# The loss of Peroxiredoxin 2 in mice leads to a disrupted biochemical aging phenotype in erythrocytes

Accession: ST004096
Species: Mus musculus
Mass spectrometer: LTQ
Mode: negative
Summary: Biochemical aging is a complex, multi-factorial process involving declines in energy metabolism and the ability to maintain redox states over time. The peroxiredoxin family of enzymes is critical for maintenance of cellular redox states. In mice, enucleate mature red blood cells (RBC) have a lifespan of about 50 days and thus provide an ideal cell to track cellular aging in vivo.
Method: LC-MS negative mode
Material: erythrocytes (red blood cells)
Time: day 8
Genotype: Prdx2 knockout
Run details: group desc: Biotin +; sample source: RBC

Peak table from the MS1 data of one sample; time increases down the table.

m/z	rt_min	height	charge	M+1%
484.7	5.75	5.7e3	-	-
612.3	5.75	5.5e3	-	-
462.4	5.75	4.9e3	-	-
512.0	5.75	4.6e3	-	-
534.7	5.75	4.3e3	-	-
452.4	5.76	1.0e4	-	-
436.4	5.76	7.7e3	-	-
294.3	5.76	7.7e3	-	-
425.4	5.76	6.2e3	-	-
667.9	5.76	6.1e3	-	-
178.2	5.76	5.6e3	-	-
437.4	5.76	4.6e3	-	-
458.4	5.76	3.2e3	-	-
503.7	5.76	2.6e3	-	-
593.9	5.76	1.1e4	1	55
358.4	5.76	6.1e3	-	-
235.3	5.76	6.0e3	-	-
818.3	5.76	5.9e3	-	-
244.2	5.76	5.3e3	-	-
382.4	5.76	3.9e3	-	-
579.2	5.76	3.7e3	-	-
521.6	5.76	3.6e3	-	-
749.9	5.76	3.0e3	-	-
624.8	5.76	1.9e3	-	-
739.5	5.77	9.7e3	-	-
628.3	5.77	9.1e3	-	-
694.8	5.77	6.5e3	-	-
741.6	5.77	4.9e3	-	-
732.5	5.77	4.4e3	-	-
681.6	5.77	4.3e3	-	-
562.6	5.77	4.1e3	-	-
262.3	5.77	2.8e3	-	-
110.1	5.77	2.0e3	-	-
653.5	5.78	7.3e3	-	-
326.5	5.78	6.4e3	-	-
747.5	5.78	6.1e3	-	-
474.6	5.78	6.1e3	-	-
690.7	5.78	6.0e3	-	-
466.9	5.78	5.9e3	-	-
804.0	5.78	5.6e3	-	-
610.9	5.78	4.5e3	-	-
610.0	5.78	4.3e3	-	-
680.3	5.78	3.5e3	-	-
903.7	5.78	3.3e3	-	-
679.0	5.78	2.8e3	-	-
866.4	5.78	2.6e3	-	-
315.2	5.79	1.0e4	-	-
664.9	5.79	8.5e3	-	-
395.5	5.79	6.6e3	-	-
871.1	5.79	6.5e3	-	-
202.2	5.79	4.7e3	-	-
501.3	5.79	3.3e3	-	-
419.5	5.79	9.6e3	-	-
667.5	5.79	7.4e3	-	-
611.7	5.79	7.2e3	-	-
748.8	5.79	6.5e3	-	-
779.3	5.79	5.7e3	-	-
510.9	5.79	5.6e3	-	-
275.0	5.79	5.3e3	-	-
508.4	5.79	5.2e3	-	-
397.3	5.79	4.6e3	-	-
258.5	5.79	4.3e3	-	-
709.1	5.79	4.2e3	-	-
708.3	5.79	4.0e3	-	-
494.9	5.79	4.0e3	-	-
702.7	5.79	3.9e3	-	-
378.5	5.79	3.9e3	-	-
483.4	5.79	3.7e3	-	-
607.7	5.79	3.6e3	-	-
263.2	5.79	2.9e3	-	-
426.5	5.79	2.2e3	-	-
236.3	5.80	1.1e4	-	-
740.5	5.80	1.0e4	-	-
837.6	5.80	9.2e3	-	-
556.2	5.80	9.0e3	1	44
442.9	5.80	8.2e3	-	-
338.5	5.80	8.0e3	-	-
400.9	5.80	6.2e3	-	-
570.0	5.80	6.0e3	-	-
527.8	5.80	5.2e3	-	-
371.2	5.80	5.1e3	-	-
689.2	5.80	4.6e3	-	-
639.7	5.80	4.5e3	-	-
468.5	5.80	4.5e3	-	-
606.1	5.80	3.7e3	-	-
537.5	5.81	1.1e4	-	-
167.1	5.81	1.0e4	-	-
383.5	5.81	8.5e3	-	-
505.5	5.81	6.9e3	-	-
422.4	5.81	5.9e3	-	-
721.6	5.81	5.8e3	-	-
354.4	5.81	5.1e3	-	-
612.8	5.81	4.9e3	-	-
882.1	5.81	4.8e3	-	-
413.2	5.81	3.7e3	-	-
654.6	5.81	3.6e3	-	-
581.7	5.81	2.8e3	-	-
218.2	5.81	2.2e3	-	-
848.2	5.81	9.6e3	-	-
697.0	5.81	9.1e3	1	60
451.4	5.81	9.0e3	-	-
561.6	5.81	8.1e3	-	-
421.4	5.81	6.6e3	-	-
557.8	5.81	6.2e3	-	-
763.5	5.81	6.1e3	-	-
661.9	5.81	6.0e3	-	-
571.3	5.81	5.2e3	-	-
625.6	5.81	4.0e3	-	-
539.6	5.81	3.9e3	-	-
602.5	5.81	2.9e3	-	-
715.6	5.81	2.8e3	-	-
878.8	5.81	2.7e3	-	-
807.2	5.82	1.2e4	-	-
496.3	5.82	1.1e4	-	-
464.5	5.82	9.9e3	-	-
327.4	5.82	7.5e3	-	-
420.3	5.82	7.0e3	-	-
391.7	5.82	5.7e3	-	-
208.1	5.82	4.5e3	-	-
733.6	5.82	4.4e3	-	-
707.4	5.82	3.9e3	-	-
597.5	5.82	3.8e3	-	-
684.7	5.82	3.2e3	-	-
699.6	5.82	2.8e3	-	-
605.0	5.82	2.6e3	-	-
362.5	5.82	2.5e3	-	-
837.3	5.83	1.1e4	-	-
389.1	5.83	6.6e3	-	-
292.6	5.83	5.9e3	-	-
637.5	5.83	4.9e3	-	-
442.4	5.83	4.8e3	-	-
394.7	5.83	4.5e3	-	-
582.2	5.83	3.8e3	-	-
156.1	5.83	2.4e3	-	-
506.1	5.83	9.2e3	-	-
372.5	5.83	7.2e3	-	-
385.4	5.83	3.3e3	-	-
796.4	5.83	3.3e3	-	-
464.1	5.84	8.0e3	-	-
694.4	5.84	6.3e3	-	-
830.3	5.84	5.7e3	-	-
178.2	5.84	5.2e3	-	-
370.4	5.84	4.5e3	-	-
482.6	5.84	4.1e3	-	-
609.8	5.84	4.0e3	-	-
457.5	5.84	3.7e3	-	-
679.7	5.84	3.7e3	-	-
618.6	5.84	3.4e3	-	-
324.6	5.84	3.3e3	-	-
640.5	5.84	3.1e3	-	-
414.2	5.84	2.8e3	-	-
749.5	5.84	2.7e3	-	-
407.5	5.85	1.2e4	-	-
593.9	5.85	1.0e4	-	-
663.3	5.85	8.0e3	-	-
839.5	5.85	7.2e3	-	-
595.3	5.85	6.9e3	-	-
418.6	5.85	6.8e3	-	-
692.7	5.85	4.8e3	-	-
668.8	5.85	4.3e3	-	-
387.1	5.85	3.7e3	-	-
510.5	5.85	3.5e3	-	-
504.5	5.85	3.3e3	-	-
819.4	5.85	6.7e3	-	-
239.2	5.85	5.4e3	-	-
466.5	5.85	4.1e3	-	-
361.3	5.85	3.6e3	-	-
814.5	5.85	2.9e3	-	-
564.5	5.86	1.1e4	1	38
775.8	5.86	6.0e3	-	-
463.1	5.86	5.5e3	-	-
401.1	5.86	4.3e3	-	-
638.7	5.86	4.2e3	-	-
522.5	5.86	3.9e3	-	-
641.6	5.86	3.0e3	-	-
716.0	5.86	2.6e3	-	-
746.5	5.87	6.9e3	-	-
212.2	5.87	6.8e3	-	-
412.1	5.87	6.4e3	-	-
495.1	5.87	4.7e3	-	-
296.2	5.87	4.4e3	-	-
778.7	5.87	3.6e3	-	-
440.4	5.87	3.3e3	-	-
264.2	5.87	3.1e3	-	-
366.4	5.87	2.9e3	-	-
120.2	5.87	1.0e4	-	-
336.4	5.87	9.2e3	-	-
397.7	5.87	7.7e3	-	-
665.3	5.87	7.6e3	-	-
412.8	5.87	7.5e3	-	-
408.3	5.87	6.7e3	-	-
373.9	5.87	6.2e3	-	-
884.8	5.87	6.2e3	-	-
640.1	5.87	5.8e3	-	-
443.0	5.87	5.1e3	-	-
436.5	5.87	5.0e3	-	-
691.7	5.87	4.8e3	-	-
449.5	5.87	4.6e3	-	-
606.4	5.87	3.8e3	-	-
704.2	5.87	2.9e3	-	-
